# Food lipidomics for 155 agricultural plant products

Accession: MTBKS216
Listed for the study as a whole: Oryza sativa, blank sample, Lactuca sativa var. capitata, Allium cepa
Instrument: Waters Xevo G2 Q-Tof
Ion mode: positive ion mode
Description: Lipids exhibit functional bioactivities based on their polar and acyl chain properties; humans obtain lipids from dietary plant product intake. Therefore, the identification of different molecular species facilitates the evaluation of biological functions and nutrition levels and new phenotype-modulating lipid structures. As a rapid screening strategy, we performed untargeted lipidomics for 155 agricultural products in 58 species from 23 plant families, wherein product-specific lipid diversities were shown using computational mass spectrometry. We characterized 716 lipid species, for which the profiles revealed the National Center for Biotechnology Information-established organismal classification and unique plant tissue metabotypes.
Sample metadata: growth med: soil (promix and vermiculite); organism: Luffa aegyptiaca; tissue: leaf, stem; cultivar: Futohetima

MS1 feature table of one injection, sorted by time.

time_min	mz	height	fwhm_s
0.06	215.170	4.1e2	2
0.06	196.997	3.2e2	2
0.07	111.086	6.6e2	2
0.07	144.984	7.6e2	2
0.08	147.925	4.2e2	3
0.08	188.962	3.4e2	3
0.09	128.104	4.6e2	2
0.10	170.130	5.8e2	12
0.10	128.108	3.6e2	4
0.11	171.150	9.3e2	4
0.11	188.958	5.0e2	2
0.11	199.172	5.0e2	1
0.11	114.092	3.4e2	3
0.13	111.091	3.1e2	4
0.15	144.979	3.2e2	2
0.16	190.957	1.0e3	2
0.16	149.023	3.7e2	5
0.17	171.145	1.0e3	2
0.18	144.983	6.0e2	4
0.18	169.131	3.2e2	2
0.18	149.930	8.9e2	6
0.18	199.170	4.0e2	4
0.19	196.999	4.9e2	4
0.19	170.127	6.5e2	3
0.20	147.931	8.0e2	2
0.21	188.954	6.5e2	3
0.21	128.107	3.5e2	3
0.25	255.097	1.1e3	5
0.25	309.100	9.8e2	7
0.25	190.955	9.5e2	3
0.25	538.229	8.0e2	6
0.25	365.061	7.4e2	4
0.25	143.055	5.7e2	3
0.25	195.121	4.4e2	8
0.26	258.170	1.3e3	6
0.26	147.044	1.2e3	3
0.26	217.074	9.5e2	7
0.26	165.054	8.8e2	7
0.26	409.091	7.8e2	4
0.26	452.215	6.0e2	6
0.26	145.049	5.3e2	5
0.26	151.098	3.6e2	4
0.27	155.155	1.6e3	6
0.27	305.069	1.5e3	3
0.27	118.088	1.2e3	4
0.27	150.055	1.2e3	6
0.27	156.042	1.0e3	3
0.27	307.085	1.0e3	6
0.27	350.207	9.5e2	6
0.27	438.237	8.0e2	4
0.27	203.112	7.8e2	4
0.27	171.067	5.3e2	4
0.27	265.111	4.7e2	6
0.27	234.110	4.1e2	6
0.27	158.042	3.7e2	4
0.27	203.142	3.2e2	5
0.29	238.092	1.5e3	5
0.29	298.164	1.4e3	7
0.29	183.187	1.3e3	6
0.29	182.191	9.6e2	6
0.29	413.231	9.4e2	5
0.29	183.100	6.6e2	5
0.29	284.086	4.5e2	3
0.29	678.279	3.8e2	6
0.31	381.057	1.6e3	7
0.31	265.147	1.3e3	6
0.31	191.087	1.2e3	4
0.31	164.043	1.0e3	7
0.31	153.128	1.0e3	7
0.31	284.184	8.3e2	7
0.31	480.146	8.1e2	4
0.31	551.193	7.9e2	4
0.31	497.141	7.4e2	6
0.31	168.067	6.4e2	5
0.31	550.239	5.2e2	6
0.31	472.223	4.2e2	6
0.31	343.136	4.0e2	6
0.31	209.199	3.2e2	5
0.32	139.042	1.1e3	8
0.32	549.235	8.4e2	8
0.32	166.103	4.4e2	3
0.32	170.126	3.7e2	8
0.32	185.116	3.4e2	6
0.34	200.073	1.4e3	5
0.34	197.117	1.3e3	4
0.34	321.245	9.7e2	7
0.34	209.155	8.2e2	4
0.34	347.192	6.4e2	4
0.34	155.107	6.3e2	3
0.34	170.132	4.3e2	5
0.35	708.361	7.1e2	3
0.35	394.239	6.4e2	4
0.35	441.253	6.2e2	6
0.35	241.146	5.9e2	3
0.35	167.140	5.7e2	6
0.35	485.108	5.3e2	3
0.35	271.062	4.4e2	7
0.35	229.152	3.7e2	2
0.35	217.159	3.7e2	7
0.35	135.118	3.4e2	2
0.35	101.060	3.1e2	3
0.35	226.147	1.2e3	5
0.35	355.250	9.1e2	4
0.35	303.232	8.2e2	7
0.35	267.192	6.2e2	4
0.35	191.147	5.6e2	4
0.35	227.127	9.6e2	4
0.35	221.190	9.5e2	5
0.35	305.248	6.7e2	2
0.35	193.119	5.4e2	3
0.35	147.930	5.2e2	3
0.35	195.134	4.9e2	1
0.35	128.108	4.4e2	6
0.35	440.247	4.0e2	8
0.35	219.174	3.8e2	5
0.35	661.285	3.6e2	1
0.36	231.156	1.2e3	5
0.36	207.138	7.1e2	1
0.36	209.119	7.0e2	2
0.36	692.392	5.8e2	7
0.36	334.050	5.7e2	2
0.36	291.200	5.5e2	2
0.36	319.222	4.9e2	1
0.36	690.373	4.0e2	6
0.36	109.101	3.1e2	2
0.36	208.132	1.5e3	3
0.36	211.135	9.4e2	6
0.36	143.108	6.7e2	2
0.36	188.960	5.4e2	4
0.36	455.240	4.3e2	2
0.37	208.135	7.4e2	5
0.37	441.244	6.2e2	2
0.37	209.129	5.2e2	2
0.37	235.168	5.2e2	2
0.37	195.106	5.1e2	1
0.37	229.181	4.2e2	3
0.37	226.185	4.0e2	6
0.37	724.393	3.7e2	2
0.37	455.353	3.6e2	3
0.37	169.124	4.8e2	6
0.37	125.098	3.6e2	2
0.37	243.162	3.1e2	2
0.38	247.062	1.6e3	4
0.38	692.377	6.1e2	7
0.38	201.165	4.9e2	2
0.38	319.227	4.9e2	2
0.38	149.133	4.9e2	2
0.38	539.260	4.8e2	3
0.38	276.193	4.7e2	2
0.38	187.144	4.3e2	3
0.38	676.401	4.0e2	4
0.38	898.491	3.3e2	1
0.38	197.121	8.0e2	2
0.38	190.961	4.8e2	5
0.38	239.165	4.0e2	3
0.38	201.158	3.9e2	4
0.39	301.212	5.1e2	6
0.39	662.385	3.5e2	4
0.39	275.204	3.3e2	3
0.39	155.973	3.3e2	4
0.39	237.149	3.9e2	3
0.39	169.134	3.9e2	5
0.39	253.184	3.5e2	1
0.39	227.172	3.1e2	2
0.40	325.095	1.6e3	2
0.40	187.129	7.8e2	2
0.40	279.156	4.8e2	4
0.40	199.168	3.6e2	6
0.40	223.134	3.2e2	2
0.40	241.142	5.4e2	4
0.40	326.091	3.7e2	2
0.40	209.153	3.4e2	3
0.40	455.345	4.6e2	1
0.41	233.153	6.1e2	2
0.41	693.346	3.3e2	1
0.41	267.188	1.5e3	3
0.41	178.124	7.3e2	7
0.41	271.061	6.2e2	1
0.41	676.383	6.0e2	2
0.41	111.093	4.2e2	4
0.42	287.090	1.1e3	3
0.42	149.931	8.2e2	4
0.42	814.493	5.3e2	2
0.42	884.497	5.2e2	3
0.42	213.150	4.9e2	6
0.42	171.150	1.0e3	2
0.42	211.131	5.7e2	1
0.42	233.142	4.5e2	1
0.43	268.192	1.4e3	5
0.43	171.144	8.9e2	2
0.43	195.138	9.8e2	7
0.43	255.171	3.9e2	1
0.44	251.143	1.3e3	2
0.44	181.123	1.1e3	10
0.44	271.066	6.1e2	1
0.44	336.046	3.6e2	2
0.44	128.108	4.8e2	1
0.45	251.138	1.0e3	2
0.45	147.933	8.4e2	12
0.45	144.983	7.6e2	2
0.45	199.151	4.3e2	3
0.45	284.181	3.6e2	1
0.45	471.234	5.5e2	2
0.45	153.092	3.2e2	2
0.45	305.251	3.1e2	2
0.46	798.495	1.0e3	10
0.46	171.149	8.7e2	1
0.46	111.092	5.1e2	2
0.46	199.178	1.4e3	1
0.46	198.094	4.8e2	3
0.46	197.002	4.0e2	7
0.47	799.477	8.7e2	2
0.47	188.958	8.2e2	3
0.47	149.132	4.6e2	1
0.48	283.183	8.6e2	6
0.48	471.223	3.9e2	2
0.48	208.129	3.7e2	1
0.48	187.135	3.6e2	2
0.48	199.184	8.8e2	2
0.48	233.154	5.4e2	3
0.48	253.174	4.6e2	2
0.48	391.282	3.9e2	3
0.49	291.191	7.2e2	2
0.49	325.091	5.0e2	3
0.50	362.082	8.5e2	4
0.50	208.140	4.2e2	2
0.50	217.108	3.6e2	2
0.50	169.127	3.5e2	2
0.50	133.103	3.2e2	1
0.50	114.094	5.9e2	1
0.50	213.103	5.5e2	4
0.50	799.503	4.6e2	3
0.51	884.500	5.0e2	3
0.51	207.137	4.3e2	2
0.51	364.087	3.5e2	3
0.51	270.206	9.3e2	3
0.51	283.154	8.5e2	3
0.51	283.179	8.0e2	4
0.51	364.081	5.9e2	3
0.51	149.025	5.6e2	6
0.52	169.124	8.1e2	2
0.52	188.960	5.6e2	4
0.52	251.148	3.4e2	3
0.52	323.052	3.3e2	4
0.53	275.197	4.0e2	1
0.53	213.179	3.2e2	1
0.53	171.145	8.3e2	3
0.53	199.138	5.3e2	3
0.54	774.463	7.5e2	1
0.54	185.113	4.4e2	4
0.54	147.935	8.0e2	1
0.54	799.522	3.4e2	2
0.55	799.503	5.3e2	2
0.55	204.140	4.0e2	2
0.55	249.207	1.3e3	6
0.55	199.174	5.1e2	2
0.55	144.985	4.4e2	4
0.55	447.083	3.7e2	2
0.55	471.234	3.5e2	3
0.56	169.118	3.4e2	1
0.57	772.446	3.5e2	2
0.57	188.956	3.5e2	4
0.57	207.163	3.3e2	3
0.58	170.128	9.7e2	3
0.58	169.132	6.2e2	1
0.58	257.189	5.6e2	4
0.58	144.983	5.6e2	5
0.58	173.149	3.5e2	3
0.58	182.987	3.6e2	4
0.59	171.153	4.0e2	7
0.59	251.143	3.2e2	4
0.60	149.022	4.7e2	5
0.61	188.960	5.7e2	3
0.61	271.210	5.0e2	6
0.62	185.109	8.9e2	5
0.63	257.191	3.8e2	2
0.64	241.217	3.4e2	4
0.64	155.973	4.5e2	7
0.64	226.191	3.5e2	6
0.64	284.185	3.1e2	3
0.65	197.003	4.6e2	11
0.66	275.203	4.9e2	9
0.68	184.103	4.5e2	4
0.69	271.204	5.6e2	3
0.69	806.440	4.3e2	3
0.70	185.115	3.4e2	5
0.70	788.438	4.6e2	1
0.70	185.103	4.3e2	2
0.70	293.210	3.9e2	7
0.71	227.197	5.5e2	2
0.71	188.957	5.4e2	4
0.71	226.204	3.7e2	2
0.71	289.292	4.9e2	1
0.72	288.293	1.2e3	3
0.72	190.959	8.4e2	6
0.72	169.127	4.5e2	1
0.72	343.224	4.2e2	3
0.73	171.149	8.1e2	5
0.73	213.150	8.0e2	5
0.74	128.108	3.2e2	5
0.74	334.296	5.7e2	9
0.74	217.105	3.4e2	3
0.75	275.201	6.5e2	3
0.75	334.291	5.2e2	3
0.75	182.983	3.7e2	4
0.75	172.153	3.7e2	3
0.75	149.026	3.6e2	3
0.75	188.961	6.8e2	3
0.75	199.172	4.7e2	4
0.75	169.132	4.4e2	9
0.75	197.006	3.6e2	3
0.76	343.232	4.0e2	5
0.76	271.150	3.5e2	2
0.76	736.435	3.4e2	5
0.76	146.981	3.4e2	2
0.77	228.069	5.6e2	4
0.77	283.188	3.1e2	4
0.78	171.147	8.0e2	5
0.78	184.101	3.5e2	4
0.79	283.176	4.0e2	3
0.80	219.154	6.9e2	2
0.81	270.198	8.5e2	2
0.81	257.167	3.5e2	2
0.81	343.227	3.5e2	5
0.82	391.280	3.4e2	6
0.83	288.291	1.3e3	11
0.83	203.035	3.7e2	9
0.84	172.149	5.7e2	4
0.84	149.019	4.6e2	5
0.84	199.168	3.2e2	7
0.85	736.432	3.8e2	3
0.85	244.262	3.3e2	3
0.86	111.094	4.3e2	4
0.86	149.023	3.6e2	3
0.87	470.229	4.5e2	5
0.88	190.961	6.3e2	3
0.89	199.174	4.0e2	5
0.89	289.291	4.0e2	6
0.89	111.088	3.6e2	4
0.90	275.201	4.0e2	2
0.90	650.421	4.8e2	2
0.90	301.217	3.8e2	2
0.90	147.932	9.7e2	24
0.90	149.933	7.4e2	19
0.92	651.425	3.2e2	3
0.92	199.171	6.1e2	2
0.93	213.191	3.4e2	1
0.94	650.426	5.1e2	7
0.94	436.296	3.2e2	2
0.95	758.468	3.1e2	1
0.95	325.242	5.5e2	2
0.95	227.205	3.2e2	2
0.96	171.145	7.6e2	3
0.96	188.958	7.0e2	14
0.96	721.408	3.4e2	2
0.96	114.089	3.3e2	4
0.96	288.286	5.3e2	2
0.97	181.122	7.5e2	7
0.97	169.133	6.4e2	2
0.97	774.477	5.1e2	4
0.97	220.168	4.5e2	4
0.97	294.213	5.5e2	4
0.98	790.459	4.1e2	3
0.98	756.461	3.6e2	4
0.99	144.983	4.0e2	13
0.99	323.210	3.3e2	1
0.99	155.120	4.6e2	2
0.99	169.130	4.5e2	2
0.99	182.983	3.2e2	4
0.99	301.217	3.1e2	3
1.00	299.173	6.9e2	1
1.00	294.201	6.6e2	1
1.00	251.134	5.8e2	1
1.00	155.975	5.6e2	4
1.02	149.931	1.1e3	5
1.02	171.151	7.7e2	6
1.02	454.320	4.9e2	2
1.02	149.020	4.0e2	4
1.02	436.304	3.0e2	4
1.02	454.332	5.6e2	2
1.02	114.094	3.5e2	2
1.02	190.958	5.8e2	8
1.02	197.001	5.6e2	2
1.04	183.145	3.5e2	2
1.04	199.172	4.0e2	3
1.05	221.117	8.6e2	8
1.05	169.134	3.0e2	4
1.06	149.025	4.0e2	4
1.06	323.209	3.1e2	2
1.06	171.150	8.0e2	11
1.07	190.959	6.3e2	5
1.07	283.185	3.2e2	3
1.08	149.934	5.9e2	1
1.08	170.130	5.9e2	5
1.08	111.091	5.0e2	4
1.09	182.984	4.1e2	1
1.09	142.123	4.0e2	1
1.11	199.168	5.8e2	2
1.11	181.123	3.8e2	2
1.11	770.455	3.6e2	3
